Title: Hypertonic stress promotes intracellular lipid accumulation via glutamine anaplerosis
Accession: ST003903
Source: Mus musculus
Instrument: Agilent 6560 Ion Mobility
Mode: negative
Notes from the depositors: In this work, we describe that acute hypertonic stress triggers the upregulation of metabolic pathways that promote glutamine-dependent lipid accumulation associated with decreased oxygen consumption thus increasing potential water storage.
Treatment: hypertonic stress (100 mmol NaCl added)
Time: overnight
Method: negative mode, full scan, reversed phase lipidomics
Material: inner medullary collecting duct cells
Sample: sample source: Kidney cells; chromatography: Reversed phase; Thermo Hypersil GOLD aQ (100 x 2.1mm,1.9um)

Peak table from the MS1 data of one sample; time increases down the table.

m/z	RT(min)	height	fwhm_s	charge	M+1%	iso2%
227.1390	1.14	7.9e3	5	-	-	-
172.1215	1.16	1.4e4	7	-	-	-
355.0932	1.16	1.0e4	5	-	-	-
354.0980	1.16	8.9e3	5	-	-	-
189.0573	1.16	8.7e3	9	-	-	-
339.1005	1.18	1.5e4	7	-	-	-
202.0386	1.18	1.1e4	4	-	-	-
186.1134	1.18	9.8e3	8	-	-	-
427.1140	1.18	8.4e3	5	-	-	-
203.0341	1.19	1.8e4	5	-	-	-
165.0205	1.19	9.9e3	14	-	-	-
214.1448	1.21	1.8e4	7	-	-	-
227.0923	1.21	1.3e4	8	-	-	-
187.0419	1.23	2.3e4	7	-	-	-
228.1601	1.23	1.9e4	6	-	-	-
171.0664	1.23	1.1e4	7	-	-	-
173.0821	1.23	8.6e3	12	-	-	-
211.0975	1.24	1.4e4	8	-	-	-
167.1075	1.24	1.3e4	8	-	-	-
201.1128	1.24	8.6e3	14	-	-	-
310.2016	1.24	7.9e3	8	-	-	-
297.1702	1.26	2.3e4	8	1	18	-
313.1652	1.28	1.1e4	8	-	-	-
215.1286	1.29	9.8e3	13	-	-	-
369.2279	1.31	2.2e4	11	1	25	-
195.1387	1.31	1.3e4	8	-	-	-
239.1282	1.31	9.5e3	8	-	-	-
177.0554	1.33	9.4e3	13	-	-	-
383.0123	1.33	8.1e3	32	-	-	-
373.0102	1.34	9.9e3	31	-	-	-
497.1669	1.36	1.3e4	10	1	33	-
405.0146	1.36	9.7e3	31	-	-	-
351.0075	1.36	8.8e3	24	-	-	-
236.9973	1.36	8.0e3	35	-	-	-
373.1862	1.36	7.7e3	19	-	-	-
291.0064	1.39	1.2e4	34	-	-	-
323.0103	1.39	1.1e4	34	-	-	-
420.2500	1.39	1.1e4	9	1	33	-
271.2056	1.39	1.0e4	6	-	-	-
301.0052	1.39	8.0e3	35	-	-	-
